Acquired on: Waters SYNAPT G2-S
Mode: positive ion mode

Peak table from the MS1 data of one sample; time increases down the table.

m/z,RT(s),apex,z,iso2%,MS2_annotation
113.964,34,6.2e4,1,-,
141.959,34,2.1e4,1,-,
105.963,34,1.2e4,-,-,
230.890,34,1.2e4,-,-,
246.862,34,1.1e4,-,-,
256.854,34,7.2e3,-,-,
107.960,34,7.0e3,-,-,
102.013,34,5.7e3,-,-,
214.917,34,5.2e3,-,-,
116.976,34,4.0e3,-,-,
111.969,34,3.7e3,-,-,
240.882,34,3.6e3,-,-,
153.948,34,3.4e3,-,-,
138.964,34,3.3e3,-,-,
242.880,34,2.9e3,-,-,
108.962,34,2.6e3,-,-,
166.959,34,2.6e3,-,-,
179.990,34,2.4e3,-,-,
130.008,34,2.1e3,-,-,
112.967,34,2.0e3,-,-,
186.900,34,2.0e3,-,-,
100.932,34,1.8e3,-,-,
137.964,34,1.7e3,-,-,
241.882,34,1.7e3,-,-,
127.980,34,1.7e3,-,-,
149.953,38,2.5e3,-,-,
203.053,46,8.0e3,-,-,
365.105,46,6.7e3,-,-,
229.141,51,5.1e3,-,-,
217.105,54,2.9e4,-,-,
261.131,54,2.0e4,-,-,
173.079,54,4.1e3,-,-,
194.118,110,2.5e3,-,-,
173.079,115,8.2e3,-,-,
217.105,122,6.2e4,-,-,
133.077,126,2.1e5,-,-,C8H9N2+
261.131,126,1.4e5,-,-,
321.151,126,1.6e4,1,-,
195.036,126,1.3e4,-,-,
283.174,126,4.1e3,-,-,
239.149,126,3.9e3,-,-,
157.084,126,3.4e3,-,-,
303.141,126,2.9e3,-,-,
319.136,126,2.3e3,-,-,
201.073,126,2.1e3,-,-,
316.211,130,3.0e4,1,4,
300.198,130,2.0e4,1,22,
599.387,130,8.0e3,1,-,
193.138,130,5.7e3,2,-,
231.120,130,5.3e3,-,-,
441.787,130,5.3e3,-,-,
116.969,130,4.8e3,-,-,
216.124,130,2.1e3,-,-,
223.487,135,4.1e3,-,-,
245.099,135,2.5e3,-,-,
202.108,135,2.5e3,-,-,
123.117,135,2.4e3,-,-,
423.218,135,2.4e3,-,-,
143.094,135,2.2e3,-,-,
102.092,135,2.0e3,-,-,
309.456,135,1.8e3,-,-,
238.662,135,1.7e3,-,-,
300.216,138,1.8e4,-,-,
350.206,138,7.1e3,2,-,
171.125,138,2.5e3,-,-,
250.155,138,2.2e3,-,-,
243.148,138,2.2e3,-,-,
256.826,138,1.9e3,-,-,
393.209,143,2.9e5,1,-,
371.227,143,7.1e4,1,-,
133.086,143,6.9e3,1,-,
177.113,143,5.4e3,-,-,
221.139,143,2.8e3,-,-,
245.136,143,2.1e3,-,-,
416.227,147,5.6e3,1,-,
497.255,147,3.6e3,-,-,
511.270,147,2.3e3,-,-,
171.100,147,1.8e3,-,-,
437.235,150,3.4e5,-,-,
415.253,150,7.0e4,-,-,
179.064,150,5.0e4,-,-,
433.283,150,1.4e4,1,-,
215.125,150,9.9e3,-,-,
164.041,150,7.4e3,-,-,
319.172,150,5.2e3,-,-,
289.162,150,2.7e3,-,-,
333.151,150,2.1e3,-,-,
163.033,150,2.0e3,-,-,
653.830,155,3.0e3,-,-,
347.167,155,2.4e3,-,-,
541.282,155,2.3e3,-,-,
481.261,158,3.4e5,-,-,
459.279,158,6.3e4,-,-,
261.497,158,5.5e3,3,-,
284.185,158,2.0e3,-,-,
525.286,163,1.5e5,-,-,
503.304,163,2.6e4,-,-,
320.699,163,2.4e3,2,-,
435.217,163,2.1e3,-,-,
371.727,163,1.7e3,-,-,
391.193,163,1.7e3,-,-,
391.995,167,2.5e3,-,-,
250.154,171,2.1e4,1,-,
653.827,171,2.0e3,-,-,
569.312,175,1.2e5,1,-,
564.357,175,5.0e4,-,-,C24H54NO13+
547.331,175,2.1e4,-,-,
296.151,175,1.9e4,-,-,
435.220,175,1.9e3,-,-,
332.872,178,1.4e4,3,-,
261.498,178,1.2e4,3,-,
498.801,178,1.2e4,-,-,
190.125,178,2.4e3,-,-,
320.699,183,2.0e3,-,-,
357.214,187,1.0e5,2,-,
250.154,187,3.7e4,2,-,
125.987,187,1.9e3,-,-,
338.214,187,1.6e3,-,-,
391.744,191,4.0e3,-,-,
391.493,191,2.5e3,2,-,
613.338,195,1.6e5,1,-,
318.164,195,9.9e4,-,-,
608.383,195,8.4e4,-,-,
591.356,195,3.0e4,-,-,
481.260,195,5.6e3,-,-,
437.234,195,4.3e3,-,-,
216.123,200,6.4e3,-,-,
221.074,200,1.9e3,-,-,
523.270,207,2.5e3,1,-,
780.789,207,1.9e3,-,-,
340.177,211,6.5e4,2,-,
657.364,211,4.6e4,-,-,
652.408,211,3.0e4,-,-,
329.186,211,8.2e3,-,-,
239.089,211,6.0e3,1,-,
481.260,211,5.2e3,1,-,
569.311,211,2.4e3,-,-,
526.288,211,1.9e3,-,-,
273.167,215,4.4e3,1,-,
229.141,220,4.9e3,1,-,
202.121,220,2.7e3,-,-,
309.182,223,1.4e4,-,-,
310.180,223,5.0e3,-,-,
165.048,223,3.0e3,-,-,
416.227,223,2.6e3,-,-,
567.296,228,2.6e3,1,-,
562.342,228,1.9e3,-,-,
362.190,235,1.1e5,2,-,
701.390,235,4.2e4,-,-,
525.286,235,7.9e3,-,-,
133.086,235,5.5e3,-,-,
177.113,235,3.9e3,-,-,
210.116,235,3.7e3,-,-,
166.090,235,3.0e3,-,-,
232.129,235,2.8e3,-,-,
254.143,235,2.4e3,-,-,
111.969,235,1.7e3,-,-,
185.115,256,6.9e3,1,-,
241.068,256,1.9e3,-,-,
384.203,260,8.7e4,2,-,
373.212,260,2.9e4,-,-,
392.188,260,6.9e3,-,-,
746.419,260,6.3e3,-,-,
569.311,260,5.4e3,-,-,
525.286,260,4.8e3,-,-,
613.338,260,4.4e3,-,-,
133.086,260,4.2e3,-,-,
177.112,260,3.1e3,-,-,
210.116,260,2.7e3,-,-,
755.864,260,1.9e3,-,-,
481.261,260,1.9e3,-,-,
755.367,263,6.7e3,-,-,
755.116,263,4.4e3,2,-,
179.064,268,2.3e3,-,-,
655.347,284,1.8e3,1,-,
650.394,284,1.8e3,-,-,
210.116,288,1.9e3,-,-,
406.718,291,2.9e4,-,-,
395.727,291,1.2e4,-,-,
407.218,291,7.1e3,-,-,
613.340,291,4.7e3,-,-,
569.312,291,3.7e3,-,-,
133.086,291,3.7e3,-,-,
177.112,291,2.9e3,-,-,
114.965,299,1.8e3,-,-,
102.013,304,2.4e3,-,-,
428.229,327,4.9e4,2,-,
417.238,327,2.0e4,-,-,
425.751,327,1.1e4,-,-,
406.247,327,8.4e3,-,-,
133.086,327,2.3e3,-,-,
232.129,327,1.6e3,-,-,
755.368,340,4.9e3,-,-,
755.617,340,3.9e3,-,-,
233.079,347,7.5e3,-,-,
714.698,347,3.1e3,3,-,
331.209,352,2.8e3,-,-,
232.129,352,2.7e3,-,-,
405.208,364,4.2e3,-,-,
748.375,369,4.5e3,-,-,
748.498,369,4.2e3,-,-,
748.246,369,3.4e3,-,-,
846.746,373,4.1e3,-,-,
714.873,373,2.5e3,-,-,
849.735,376,9.4e3,-,-,
849.868,376,7.7e3,-,-,
811.576,376,6.6e3,-,-,
813.615,376,6.3e3,-,-,
849.009,376,5.9e3,-,-,
849.689,376,5.7e3,-,-,
848.555,376,5.1e3,-,-,
812.876,376,4.9e3,-,-,
848.599,376,4.4e3,2,-,
846.828,376,4.3e3,-,-,
812.399,376,4.3e3,1,-,
847.617,376,4.1e3,-,-,
847.695,376,4.0e3,2,-,
849.240,376,3.7e3,-,-,
815.225,376,3.1e3,-,-,
847.137,376,3.0e3,2,-,
848.787,376,2.9e3,-,-,
813.667,376,2.6e3,-,-,
811.488,376,2.5e3,-,-,
810.132,376,2.4e3,-,-,
848.369,376,2.3e3,2,-,
114.966,376,1.7e3,-,-,
846.788,376,1.6e3,-,-,
104.009,385,1.8e3,-,-,
812.047,390,2.3e3,-,-,
315.178,393,3.8e3,-,-,
814.692,402,2.0e3,-,-,
213.146,423,2.0e4,-,-,
236.163,423,2.1e3,-,-,
261.109,435,2.3e4,-,-,
250.177,448,2.0e4,-,-,
288.289,448,1.9e4,-,-,
119.086,448,2.6e3,-,-,
287.022,448,1.9e3,-,-,
469.182,451,7.2e3,-,-,
264.081,460,5.8e3,-,-,
173.081,463,1.7e4,-,-,
140.993,463,2.4e3,-,-,
350.254,463,1.9e3,-,-,
245.078,468,5.8e3,-,-,
241.884,468,2.0e3,-,-,
133.064,472,1.2e4,-,-,
372.024,472,6.5e3,-,-,
277.175,480,2.9e3,-,-,
413.310,480,2.0e3,-,-,
437.193,485,7.5e5,-,-,
453.166,485,3.1e5,-,-,
119.086,485,1.4e5,-,-,
279.123,485,1.5e4,1,-,
165.049,489,3.8e3,-,-,
575.194,489,3.4e3,1,-,
142.986,492,1.6e3,-,-,
295.101,497,1.1e5,-,-,
332.331,497,6.4e4,-,-,
337.234,497,2.5e3,-,-,
245.151,497,2.1e3,-,-,
100.957,501,1.6e4,-,-,
789.619,501,2.4e3,1,-,
143.981,501,2.1e3,-,-,
307.187,501,2.0e3,-,-,
359.240,506,1.3e5,-,-,
392.106,506,1.3e4,-,-,
360.362,509,2.4e4,-,-,
115.964,509,1.1e4,-,-,
215.889,509,5.1e3,-,-,
433.250,509,2.4e3,-,-,
217.885,509,2.0e3,-,-,
378.090,509,1.9e3,-,-,
139.988,514,2.6e4,1,42,
431.235,514,4.6e3,1,-,
117.960,514,4.4e3,-,-,
241.177,514,2.3e3,-,-,
102.955,514,2.2e3,-,-,
436.310,514,1.6e3,2,-,
100.510,518,2.9e3,-,-,
406.121,521,7.8e3,-,-,
435.304,521,2.5e3,2,-,
143.959,521,2.1e3,-,-,
417.256,521,1.9e3,-,-,
461.281,526,6.8e3,-,-,
165.991,526,3.4e3,-,-,
249.183,526,2.3e3,-,-,
444.303,530,1.2e4,-,-,
124.965,530,9.1e3,-,-,
119.086,530,7.0e3,-,-,
243.884,530,4.8e3,-,-,
365.135,535,1.5e5,1,-,
609.327,535,7.1e3,-,-,
381.109,535,7.1e3,-,-,
163.076,535,6.0e3,-,-,
441.255,535,3.1e3,-,-,
478.327,535,3.0e3,1,-,
335.219,535,2.1e3,-,-,
436.305,535,1.8e3,-,-,
335.125,539,5.5e5,-,-,
517.333,539,2.8e4,1,-,
269.209,539,2.1e4,-,-,
149.024,539,2.0e4,-,-,
126.960,539,3.5e3,-,-,
317.208,539,3.3e3,-,-,
507.366,544,1.2e4,-,-,
447.302,544,6.3e3,1,-,
277.214,544,2.3e3,-,-,
245.880,544,2.2e3,-,-,
221.139,547,3.4e3,-,-,
319.224,547,2.0e3,-,-,
337.167,547,1.9e3,-,-,
776.569,551,7.1e4,-,-,
778.570,551,1.0e4,-,-,
459.267,551,4.9e3,-,-,
613.337,551,3.6e3,-,-,
745.554,551,2.1e3,-,-,
766.527,556,4.8e4,-,-,
445.287,556,3.0e4,1,-,
749.505,556,9.1e3,-,-,
705.473,556,7.7e3,-,-,
834.596,556,1.9e3,-,-,
313.213,560,6.5e3,-,-,
617.423,560,5.0e3,-,-,
715.541,560,2.4e3,-,-,
646.452,565,1.3e4,-,-,
629.451,565,5.2e3,1,-,
693.462,565,3.9e3,-,-,
311.125,565,2.4e3,-,-,
558.400,569,3.1e4,2,-,
580.414,569,3.1e4,2,-,
560.878,569,2.3e4,-,-,
582.891,569,2.2e4,-,-,
536.388,569,2.1e4,2,-,
538.865,569,1.7e4,-,-,
624.440,569,1.0e4,2,-,
759.555,569,8.8e3,-,-,
527.874,569,7.6e3,-,-,
626.916,569,7.5e3,-,-,
479.248,569,6.7e3,-,-,
733.567,569,4.0e3,-,-,
780.548,569,3.5e3,-,-,
695.568,569,2.2e3,-,-,
741.495,569,2.1e3,-,-,
786.598,574,2.6e5,1,24,PC 36:2; C44H84NO8P [M+H]+
760.582,574,1.1e5,1,17,PC 34:1; C42H82NO8P [M+H]+
834.609,574,4.9e4,-,-,
813.681,574,4.5e4,1,-,SM 42:2;O2; C47H93N2O6P [M+H]+
369.351,574,3.3e4,1,-,
787.665,574,2.6e4,1,10,
815.694,574,2.3e4,1,14,
383.330,574,1.6e4,1,16,
492.362,574,1.5e4,-,-,
470.348,574,1.4e4,-,-,
514.374,574,1.3e4,2,-,
717.540,574,1.3e4,1,-,
494.839,574,1.3e4,-,-,
839.565,574,1.2e4,1,-,
516.852,574,1.1e4,2,-,
734.567,574,1.1e4,1,-,
764.518,574,9.7e3,1,-,
836.614,574,9.4e3,-,-,
785.650,574,8.7e3,1,-,
715.531,574,8.1e3,-,-,
687.529,574,8.0e3,-,-,
773.521,574,7.7e3,-,-,
809.647,574,7.3e3,1,-,
757.534,574,7.2e3,-,-,
431.278,574,7.1e3,-,-,
720.574,574,6.9e3,1,-,
801.681,574,6.7e3,1,-,
799.664,574,6.6e3,1,-,
184.074,574,6.6e3,-,-,
750.505,574,6.6e3,-,-,
505.861,574,6.4e3,2,-,
475.304,574,6.2e3,-,-,
688.531,574,6.2e3,-,-,
790.536,574,6.0e3,-,-,
775.551,574,5.1e3,-,-,
791.541,574,5.1e3,1,-,
685.510,574,4.9e3,-,-,
792.541,574,4.3e3,-,-,
657.364,574,4.3e3,-,-,
742.538,574,4.2e3,-,-,
727.553,574,4.0e3,-,-,
815.539,574,3.4e3,-,-,
825.618,574,3.3e3,-,-,
733.506,574,3.3e3,-,-,
699.566,574,3.2e3,1,-,
579.435,574,3.1e3,-,-,
780.585,574,3.1e3,-,-,
750.538,574,2.8e3,-,-,
724.479,574,2.8e3,-,-,
754.508,574,2.6e3,-,-,
757.615,574,2.6e3,-,-,
734.500,574,2.4e3,-,-,
833.643,574,2.3e3,-,-,
772.607,574,2.3e3,-,-,
833.577,574,2.2e3,-,-,
710.603,574,2.1e3,-,-,
837.565,574,2.1e3,-,-,
